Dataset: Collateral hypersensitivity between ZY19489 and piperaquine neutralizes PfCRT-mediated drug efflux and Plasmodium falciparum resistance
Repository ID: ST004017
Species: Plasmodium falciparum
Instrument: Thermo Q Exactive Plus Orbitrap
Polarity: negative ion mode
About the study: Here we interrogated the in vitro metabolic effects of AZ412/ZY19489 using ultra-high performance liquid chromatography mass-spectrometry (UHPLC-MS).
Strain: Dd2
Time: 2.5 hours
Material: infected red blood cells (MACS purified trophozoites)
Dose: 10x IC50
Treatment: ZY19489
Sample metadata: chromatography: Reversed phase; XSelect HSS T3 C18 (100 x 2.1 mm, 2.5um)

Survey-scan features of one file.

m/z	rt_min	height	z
332.241	7.89	1.5e5	1
233.045	7.89	1.1e5	-
160.027	7.89	9.5e4	-
132.035	7.89	9.1e4	-
172.030	7.89	8.8e4	-
180.033	7.90	2.2e5	-
183.025	7.90	1.5e5	-
201.038	7.90	1.4e5	-
225.037	7.90	1.1e5	-
134.047	7.90	1.0e5	-
269.024	7.90	1.0e5	-
203.037	7.90	7.3e4	-
133.031	7.91	3.4e5	-
268.983	7.91	2.2e5	-
146.983	7.91	1.9e5	-
205.030	7.91	1.4e5	-
204.034	7.91	1.1e5	-
182.029	7.91	8.0e4	-
203.035	7.91	7.6e4	-
202.038	7.91	7.3e4	-
224.040	7.91	7.2e4	-
199.038	7.94	5.5e5	1
94.981	7.94	1.4e5	-
228.965	7.94	1.2e5	-
131.010	7.95	1.1e5	-
123.007	7.95	1.1e5	-
85.008	7.95	8.3e4	-
110.008	7.96	8.2e4	-
439.096	7.96	7.0e4	-
164.012	7.97	3.1e5	-
166.009	7.97	1.1e5	-
126.020	7.98	1.9e5	-
111.004	8.03	1.7e5	-
163.061	8.04	4.5e5	-
105.019	8.04	2.2e5	-
181.072	8.04	1.8e5	-
165.018	8.04	8.7e4	-
325.116	8.06	1.1e5	-
174.021	8.06	7.4e4	-
209.059	8.07	8.2e4	-
156.011	8.07	6.8e4	-
159.011	8.08	1.4e5	-
152.019	8.11	6.5e5	-
155.011	8.11	4.3e5	-
116.973	8.11	1.4e5	-
175.017	8.11	8.1e4	-
153.018	8.12	8.9e4	-
167.031	8.13	7.1e4	-
173.026	8.14	1.8e5	-
151.023	8.14	1.7e5	-
109.009	8.14	1.5e5	-
173.022	8.14	7.8e4	-
154.015	8.15	3.3e5	-
211.074	8.17	9.7e4	-
157.007	8.17	9.2e4	-
195.043	8.18	6.8e4	-
129.015	8.22	9.2e4	-
108.012	8.22	7.5e4	-
119.035	8.23	2.2e5	-
121.011	8.26	1.6e5	-
194.095	8.26	7.0e4	-
334.034	8.27	6.1e5	1
176.037	8.27	3.9e5	-
211.001	8.27	2.6e5	-
115.040	8.27	2.5e5	-
119.035	8.27	2.2e5	-
101.005	8.27	1.6e5	-
290.044	8.27	8.8e4	-
133.009	8.27	7.5e4	-
110.985	8.28	1.0e5	-
249.055	8.30	1.4e5	-
229.012	8.35	2.2e5	-
146.027	8.37	8.5e4	-
175.098	8.38	1.4e5	-
205.053	8.38	8.3e4	-
247.094	8.39	9.5e4	-
325.116	8.39	7.9e4	-
175.042	8.41	4.6e5	-
174.046	8.41	1.1e5	-
161.026	8.42	7.4e4	-
178.973	8.46	1.1e5	-
158.082	8.47	1.3e5	-
119.035	8.49	2.0e5	-
199.018	8.50	9.2e4	-
133.051	8.50	8.5e4	-
119.035	8.53	1.9e5	-
107.013	8.53	6.9e4	-
155.002	8.54	1.3e5	-
99.045	8.54	1.1e5	-
198.022	8.54	9.3e4	-
161.026	8.54	7.3e4	-
150.056	8.63	7.5e4	-
160.061	8.66	8.1e4	-
328.059	8.67	3.3e5	1
613.161	8.67	1.2e5	1
404.054	8.67	1.2e5	-
119.035	8.74	1.7e5	-
150.023	8.75	1.0e5	-
119.035	8.77	1.6e5	-
197.022	8.77	1.1e5	-
